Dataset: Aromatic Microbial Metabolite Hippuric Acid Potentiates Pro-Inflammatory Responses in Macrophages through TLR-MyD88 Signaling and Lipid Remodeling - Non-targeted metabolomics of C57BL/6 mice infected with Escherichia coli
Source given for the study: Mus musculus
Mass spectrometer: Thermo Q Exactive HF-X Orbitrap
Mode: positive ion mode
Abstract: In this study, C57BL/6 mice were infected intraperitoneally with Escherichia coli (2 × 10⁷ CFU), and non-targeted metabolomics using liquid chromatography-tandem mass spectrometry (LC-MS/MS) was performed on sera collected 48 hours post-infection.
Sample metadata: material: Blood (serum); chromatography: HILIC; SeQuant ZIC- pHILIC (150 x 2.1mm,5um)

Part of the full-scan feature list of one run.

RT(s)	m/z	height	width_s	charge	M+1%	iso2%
799	195.1232	1.3e6	6	-	-	-
799	352.9489	1.4e5	11	-	-	-
801	104.1073	2.9e5	6	-	-	-
801	165.0551	1.1e5	23	-	-	-
802	449.8822	1.2e5	44	-	-	-
803	80.0497	1.1e6	20	-	-	-
804	195.1233	1.4e6	14	-	-	-
804	105.0699	1.6e5	8	-	-	-
805	239.1395	4.5e6	17	-	-	-
805	172.1336	2.7e6	8	-	-	-
805	305.2522	1.2e5	162	-	-	-
805	218.1392	1.2e5	200	-	-	-
805	128.0709	1.1e5	59	-	-	-
805	181.1591	1.1e5	30	-	-	-
805	223.0643	1.0e5	66	-	-	-
806	104.0730	1.1e5	17	-	-	-
807	88.0396	1.3e5	41	-	-	-
807	142.1173	1.2e5	89	-	-	-
808	61.0400	1.9e6	28	-	-	-
808	219.1961	1.2e5	36	-	-	-
810	86.0603	1.4e6	30	-	-	-
810	114.0939	1.3e5	16	-	-	-
810	207.1749	1.1e5	33	-	-	-
811	95.9969	1.3e5	20	-	-	-
812	239.1396	4.1e6	8	-	-	-
812	151.0969	1.7e6	53	-	-	-
812	58.0654	1.4e5	25	-	-	-
812	193.1593	1.3e5	81	-	-	-
813	217.1076	5.0e6	12	-	-	-
813	172.1337	2.7e6	11	-	-	-
814	165.0885	2.0e6	11	-	-	-
814	177.1278	1.5e5	60	-	-	-
814	331.0916	1.1e5	10	-	-	-
815	124.0972	3.7e6	17	-	-	-
815	212.0899	6.2e5	17	-	-	-
815	114.0892	1.7e5	95	-	-	-
815	287.2222	1.4e5	164	-	-	-
815	104.0695	1.1e5	18	-	-	-
816	90.0949	5.7e5	12	-	-	-
816	119.0859	3.1e5	20	-	-	-
816	507.0560	2.4e5	15	-	-	-
816	98.0604	1.5e5	18	-	-	-
816	154.1241	1.4e5	12	-	-	-
816	190.1442	1.3e5	88	-	-	-
817	137.1038	7.2e5	15	-	-	-
817	225.1854	1.1e5	90	-	-	-
819	155.1274	3.2e6	14	-	-	-
819	392.9159	1.1e5	27	-	-	-
820	136.0219	1.4e6	91	-	-	-
820	176.9761	3.6e5	35	-	-	-
820	144.1387	1.3e5	34	-	-	-
821	152.1285	4.4e6	58	-	-	-
821	212.1203	2.0e5	53	-	-	-
822	176.9676	4.7e5	26	-	-	-
822	193.9934	2.2e5	30	-	-	-
822	291.6406	1.9e5	54	-	-	-
822	131.1628	1.2e5	37	-	-	-
823	194.0035	1.9e5	44	-	-	-
823	216.1682	1.1e5	82	-	-	-
824	171.1133	4.9e6	27	-	-	-
824	172.1336	2.6e6	29	-	-	-
824	101.0712	1.1e5	33	-	-	-
824	165.0915	1.1e5	64	-	-	-
825	86.0603	1.4e6	7	-	-	-
825	212.0899	6.2e5	23	-	-	-
825	105.0702	1.6e5	33	-	-	-
825	212.1650	1.3e5	237	-	-	-
825	165.0551	1.2e5	49	-	-	-
825	129.0662	1.2e5	20	-	-	-
827	61.0400	1.7e6	11	-	-	-
827	205.1592	1.4e5	96	-	-	-
827	97.0287	1.1e5	16	-	-	-
828	94.0654	7.3e5	357	-	-	-
829	86.0603	1.5e6	21	-	-	-
829	163.0394	1.5e5	175	-	-	-
829	327.0787	1.2e5	38	-	-	-
829	212.1110	1.1e5	10	-	-	-
830	124.0972	3.6e6	5	-	-	-
831	207.1748	1.2e5	20	-	-	-
832	165.0885	4.1e6	18	-	-	-
834	217.1076	4.9e6	23	-	-	-
834	185.1278	3.6e6	5	-	-	-
834	219.0017	1.2e5	6	-	-	-
834	176.9801	1.1e5	11	-	-	-
834	181.1592	1.1e5	19	-	-	-
836	124.0973	3.7e6	9	-	-	-
836	212.1054	2.5e5	11	-	-	-
837	212.0906	7.1e5	9	-	-	-
837	176.9682	5.6e5	16	-	-	-
837	102.0553	1.2e5	34	-	-	-
837	237.1855	1.1e5	20	-	-	-
838	176.9904	1.5e5	129	-	-	-
838	212.1133	1.1e5	43	-	-	-
839	144.0812	1.1e5	25	-	-	-
839	202.1079	1.0e5	34	-	-	-
840	173.1370	3.1e5	429	-	-	-
840	187.1446	1.2e5	11	-	-	-
841	103.0870	1.1e5	12	-	-	-
842	80.0497	1.1e6	233	-	-	-
842	60.0562	1.2e5	27	-	-	-
842	246.1341	1.1e5	19	-	-	-
843	185.1222	1.7e5	8	-	-	-
843	360.9216	1.2e5	166	-	-	-
843	175.1194	1.2e5	11	-	-	-
845	59.0607	5.3e6	11	-	-	-
845	138.1058	2.0e5	12	-	-	-
845	167.1042	1.5e5	17	-	-	-
845	219.0016	1.2e5	46	-	-	-
845	127.0869	1.0e5	49	-	-	-
846	173.0814	1.6e6	236	-	-	-
846	184.1244	1.3e6	15	-	-	-
846	184.1307	4.2e5	15	-	-	-
846	167.1435	1.2e5	167	-	-	-
846	155.1434	1.1e5	51	-	-	-
847	152.1286	4.1e6	14	-	-	-
847	124.0972	3.8e6	11	-	-	-
847	187.1332	1.4e5	63	-	-	-
848	158.9611	9.7e5	114	-	-	-
848	212.1210	2.0e5	76	-	-	-
848	176.9786	1.5e5	11	-	-	-
849	193.9933	2.4e5	61	-	-	-
849	431.9094	1.7e5	82	-	-	-
850	74.0602	1.2e6	116	-	-	-
850	194.9824	1.1e5	34	-	-	-
850	212.0791	1.1e5	16	-	-	-
851	61.0400	1.9e6	37	-	-	-
851	86.0603	1.4e6	46	-	-	-
851	188.1650	1.2e5	42	-	-	-
851	102.0665	1.1e5	69	-	-	-
851	212.1075	1.1e5	15	-	-	-
853	356.2801	1.5e5	148	-	-	-
853	70.0654	1.2e5	18	-	-	-
854	253.9650	3.0e5	215	-	-	-
854	176.9526	1.5e5	101	-	-	-
855	124.0972	3.7e6	16	-	-	-
855	193.1593	1.2e5	124	-	-	-
855	216.1682	1.1e5	11	-	-	-
856	102.0553	1.4e5	14	-	-	-
856	212.1134	1.1e5	10	-	-	-
856	195.1385	1.1e5	33	-	-	-
857	217.1076	5.3e6	28	-	-	-
857	151.0969	1.5e6	6	-	-	-
857	79.0214	1.4e6	105	-	-	-
857	193.1439	1.5e5	28	-	-	-
857	202.1443	1.5e5	275	-	-	-
857	144.1104	1.2e5	15	-	-	-
858	112.0760	1.1e5	89	-	-	-
860	172.1335	2.7e6	10	-	-	-
860	200.1286	1.3e5	80	-	-	-
862	103.0869	1.2e5	66	-	-	-
863	194.0032	1.8e5	36	-	-	-
863	392.2882	1.4e5	163	-	-	-
863	352.9478	1.2e5	12	-	-	-
864	74.0966	8.1e5	81	-	-	-
864	164.0851	3.9e5	81	-	-	-
864	180.0659	1.6e5	102	-	-	-
865	214.0913	3.5e6	27	-	-	-
865	212.0905	8.3e5	6	-	-	-
865	212.0896	6.0e5	31	-	-	-
865	352.9248	1.5e5	9	-	-	-
865	150.1129	1.2e5	66	-	-	-
865	187.1446	1.1e5	36	-	-	-
866	208.1548	1.2e5	85	-	-	-
869	344.2286	1.1e5	15	-	-	-
871	124.0972	3.7e6	9	-	-	-
871	194.0035	2.0e5	32	-	-	-
871	296.9718	1.8e5	56	-	-	-
871	114.0940	1.6e5	14	-	-	-
872	164.0915	2.5e5	61	-	-	-
872	60.0641	1.8e5	97	-	-	-
872	105.0699	1.1e5	16	-	-	-
873	352.9487	1.4e5	14	-	-	-
873	187.1333	1.3e5	52	-	-	-
873	748.8283	1.2e5	12	-	-	-
873	127.0869	1.1e5	17	-	-	-
874	152.1285	4.3e6	40	-	-	-
876	176.9914	1.2e5	90	-	-	-
876	144.1387	1.2e5	60	-	-	-
878	210.0801	3.2e5	268	-	-	-
878	207.1748	1.1e5	67	-	-	-
880	91.0545	2.1e6	117	-	-	-
880	147.1020	1.5e5	274	-	-	-
880	121.0651	1.2e5	160	-	-	-
880	244.1913	1.2e5	14	-	-	-
881	124.0972	3.9e6	9	-	-	-
881	246.1341	1.3e5	44	-	-	-
881	164.1367	1.1e5	53	-	-	-
882	172.1336	2.5e6	23	-	-	-
883	217.1076	5.0e6	11	-	-	-
884	255.9451	2.3e5	92	-	-	-
884	585.8176	1.6e5	50	-	-	-
884	241.2166	1.3e5	15	-	-	-
884	125.0713	1.2e5	35	-	-	-
884	282.2796	1.1e5	24	-	-	-
884	392.9158	1.0e5	50	-	-	-
885	61.0400	1.7e6	5	-	-	-
885	118.0795	1.1e6	79	-	-	-
885	212.1016	7.0e5	137	-	-	-
885	128.0709	1.3e5	107	-	-	-
885	352.9482	1.2e5	17	-	-	-
885	60.0562	1.1e5	17	-	-	-
885	283.1757	1.1e5	25	-	-	-
886	74.0966	7.4e5	46	-	-	-
888	127.0757	6.3e5	106	-	-	-
888	409.8533	1.7e5	82	-	-	-
889	168.1387	1.8e5	86	-	-	-
889	212.1134	1.1e5	32	-	-	-
890	58.0653	1.2e5	14	-	-	-
890	152.1002	1.1e5	71	-	-	-
891	79.0214	1.3e6	21	-	-	-
891	204.1235	1.5e5	92	-	-	-
891	181.1591	1.1e5	11	-	-	-
892	552.8582	2.2e5	145	-	-	-
892	194.0831	1.5e5	5	-	-	-
893	275.9132	1.5e5	167	-	-	-
893	244.1184	1.2e5	98	-	-	-
894	59.0607	5.5e6	10	-	-	-
894	95.9969	1.4e5	67	-	-	-
894	227.1282	1.2e5	41	-	-	-
895	217.1075	5.0e6	12	-	-	-
895	152.1285	4.3e6	16	-	-	-
895	530.9044	1.2e5	51	-	-	-
898	61.0399	1.7e6	27	-	-	-
898	74.0602	1.4e6	31	-	-	-
898	156.0812	1.1e5	7	-	-	-
899	157.1703	2.0e5	27	-	-	-
899	105.0701	1.3e5	29	-	-	-
900	214.0913	3.7e6	58	-	-	-
900	58.0649	1.3e5	27	-	-	-
900	223.0642	1.2e5	94	-	-	-
900	162.9849	1.1e5	20	-	-	-
901	584.8198	1.9e5	89	-	-	-
901	226.1079	1.4e5	129	-	-	-
901	327.0785	1.3e5	43	-	-	-
901	305.2520	1.2e5	103	-	-	-
902	127.0756	5.5e5	8	-	-	-
902	287.2220	1.1e5	62	-	-	-
903	123.0556	1.4e5	130	-	-	-
903	246.1705	1.2e5	175	-	-	-
903	286.9585	1.0e5	24	-	-	-
904	376.8938	2.8e5	110	-	-	-
904	180.1023	1.5e5	82	-	-	-
904	143.0707	1.3e5	180	-	-	-
906	171.1132	5.1e6	24	-	-	-
906	176.9672	4.1e5	27	-	-	-
906	212.1032	3.6e5	37	-	-	-
906	200.1650	1.4e5	49	-	-	-
906	141.1277	1.2e5	173	-	-	-
906	202.1078	1.2e5	19	-	-	-
906	176.1287	1.1e5	42	-	-	-
906	352.9456	1.1e5	6	-	-	-
907	58.0651	1.2e5	45	-	-	-
908	186.1605	1.2e5	31	-	-	-
909	152.1285	4.4e6	11	-	-	-
909	176.9761	4.3e5	87	-	-	-
909	352.9480	1.5e5	20	-	-	-
909	110.0604	1.4e5	111	-	-	-
910	217.1075	5.2e6	12	-	-	-
910	173.0813	1.5e6	66	-	-	-
910	434.8504	1.2e5	55	-	-	-
910	328.0120	1.1e5	25	-	-	-
910	155.1434	1.1e5	86	-	-	-
911	79.0214	1.3e6	17	-	-	-
911	191.1799	1.2e5	54	-	-	-
911	212.0792	1.1e5	29	-	-	-
911	192.1235	1.1e5	90	-	-	-
912	214.9276	3.7e5	178	-	-	-
912	114.0553	1.3e5	72	-	-	-
912	177.1125	1.1e5	18	-	-	-
914	212.0895	7.7e5	23	-	-	-
914	193.9930	2.4e5	27	-	-	-
914	114.0893	1.7e5	55	-	-	-
914	352.9229	1.6e5	58	-	-	-
915	195.1232	1.2e6	44	-	-	-
915	212.1049	2.1e5	51	-	-	-
915	135.0808	2.0e5	168	-	-	-
915	150.0918	1.1e5	10	-	-	-
916	217.1075	4.9e6	8	-	-	-
916	172.1336	2.8e6	40	-	-	-
916	97.9916	2.5e5	124	-	-	-
917	124.0972	3.8e6	83	-	-	-
917	212.0901	7.0e5	45	-	-	-
917	108.0447	1.7e5	20	-	-	-
917	105.0700	1.5e5	15	-	-	-
917	176.9527	1.5e5	83	-	-	-
918	198.9537	4.3e6	156	-	-	-
918	212.1215	1.7e5	53	-	-	-
918	191.1283	1.2e5	16	-	-	-
918	377.9481	1.2e5	26	-	-	-
918	392.9155	1.1e5	27	-	-	-
919	146.1179	1.6e5	182	-	-	-
919	174.1606	1.2e5	49	-	-	-
920	235.9669	5.8e5	190	-	-	-
920	176.9535	1.3e5	14	-	-	-
920	246.1341	1.1e5	40	-	-	-
921	91.0545	2.1e6	28	-	-	-
921	61.0400	1.9e6	23	-	-	-
921	79.0214	1.6e6	61	-	-	-
921	123.0807	2.2e5	110	-	-	-
921	81.0173	1.3e5	33	-	-	-
923	212.1003	5.7e5	27	-	-	-
923	411.9186	3.7e5	241	-	-	-
923	119.0399	1.3e5	75	-	-	-
923	105.0700	1.2e5	8	-	-	-
924	176.9761	4.2e5	20	-	-	-
924	208.1548	1.1e5	7	-	-	-
924	316.9398	1.0e5	19	-	-	-
925	152.1285	4.8e6	42	-	-	-
925	219.1961	1.2e5	129	-	-	-
926	271.9756	2.9e5	229	-	-	-
926	186.1130	1.2e5	43	-	-	-
927	212.0712	2.4e5	77	-	-	-
927	538.1635	1.5e5	133	-	-	-
928	239.1395	4.4e6	95	-	-	-
928	290.9445	1.5e5	99	-	-	-
928	137.0253	1.4e5	198	-	-	-
928	197.1178	1.4e5	269	-	-	-
928	371.3163	1.3e5	128	-	-	-
928	212.1131	1.1e5	64	-	-	-
929	169.1227	4.4e5	278	-	-	-
929	176.9675	4.4e5	27	-	-	-
929	195.1384	1.3e5	85	-	-	-
930	172.1336	2.5e6	9	-	-	-
930	195.1233	1.1e6	35	-	-	-
930	259.9670	3.5e5	219	-	-	-
930	173.1177	2.1e5	271	-	-	-
930	165.0551	1.2e5	35	-	-	-
932	105.0701	1.4e5	16	-	-	-
932	390.8826	1.3e5	49	-	-	-
933	115.9644	1.8e5	58	-	-	-
933	390.8916	1.3e5	143	-	-	-
933	144.1104	1.2e5	88	-	-	-
933	392.9157	1.2e5	6	-	-	-
934	165.0885	3.8e6	6	-	-	-
934	86.0603	1.4e6	20	-	-	-
934	236.9385	3.2e5	250	-	-	-
934	393.9204	1.5e5	106	-	-	-
934	83.0494	1.4e5	42	-	-	-
934	212.1139	1.2e5	16	-	-	-
935	171.1021	2.4e5	138	-	-	-
935	109.0651	2.4e5	218	-	-	-
935	198.1130	1.3e5	73	-	-	-
936	170.1180	2.1e5	359	-	-	-
936	143.0400	1.5e5	42	-	-	-
936	199.0970	1.3e5	259	-	-	-
936	447.1177	1.3e5	128	-	-	-
936	58.0654	1.1e5	21	-	-	-
937	214.0914	3.5e6	16	-	-	-
937	172.1337	2.5e6	15	-	-	-
937	129.1026	1.6e5	8	-	-	-
937	180.0871	1.3e5	32	-	-	-
937	127.0869	1.1e5	33	-	-	-
938	97.0287	1.1e5	73	-	-	-
938	227.1283	1.1e5	23	-	-	-
940	212.0909	5.2e5	18	-	-	-
940	176.9774	1.8e5	10	-	-	-
940	193.9943	1.5e5	12	-	-	-
940	136.0621	1.2e5	110	-	-	-
940	242.1585	1.2e5	12	-	-	-
941	217.1076	5.0e6	16	-	-	-
941	212.1046	2.6e5	9	-	-	-
941	193.9935	2.0e5	21	-	-	-
941	60.0811	1.8e5	56	-	-	-
941	176.9785	1.7e5	7	-	-	-
941	396.8877	1.6e5	11	-	-	-
941	102.0553	1.3e5	87	-	-	-
941	223.1698	1.0e5	69	-	-	-
942	574.8278	3.1e5	130	-	-	-
942	60.0560	1.1e5	27	-	-	-
943	374.9177	3.3e6	23	-	-	-
943	550.8822	1.2e6	237	-	-	-
943	176.9764	3.4e5	20	-	-	-
943	276.9310	2.7e5	17	-	-	-
943	416.8739	2.6e5	31	-	-	-
943	748.8294	2.2e5	7	-	-	-
943	398.8758	1.4e5	10	-	-	-
943	190.1443	1.2e5	18	-	-	-
944	572.8640	9.2e5	8	-	-	-
944	176.9682	3.1e5	12	-	-	-
944	420.8576	1.1e5	5	-	-	-
945	396.8998	2.5e6	7	-	-	-
945	594.8461	6.3e5	7	-	-	-
945	438.8559	2.7e5	7	-	-	-
945	298.9129	1.9e5	8	-	-	-
945	596.8097	1.8e5	6	-	-	-
946	64.0161	2.4e6	5	-	-	-
946	418.8817	1.7e6	7	-	-	-
946	616.8281	5.3e5	7	-	-	-
947	242.9177	4.2e6	6	-	-	-
947	440.8638	1.4e6	7	-	-	-
947	62.9821	1.3e6	5	-	-	-
947	638.8101	3.9e5	6	-	-	-
947	682.7744	3.1e5	5	-	-	-
947	660.7921	2.7e5	6	-	-	-
949	234.0777	3.8e6	6	-	-	-
949	172.1336	2.2e6	20	-	-	-
949	462.8458	1.2e6	7	-	-	-
949	484.8277	4.6e5	7	-	-	-
949	546.8284	3.8e5	6	-	-	-
949	568.8105	2.5e5	5	-	-	-
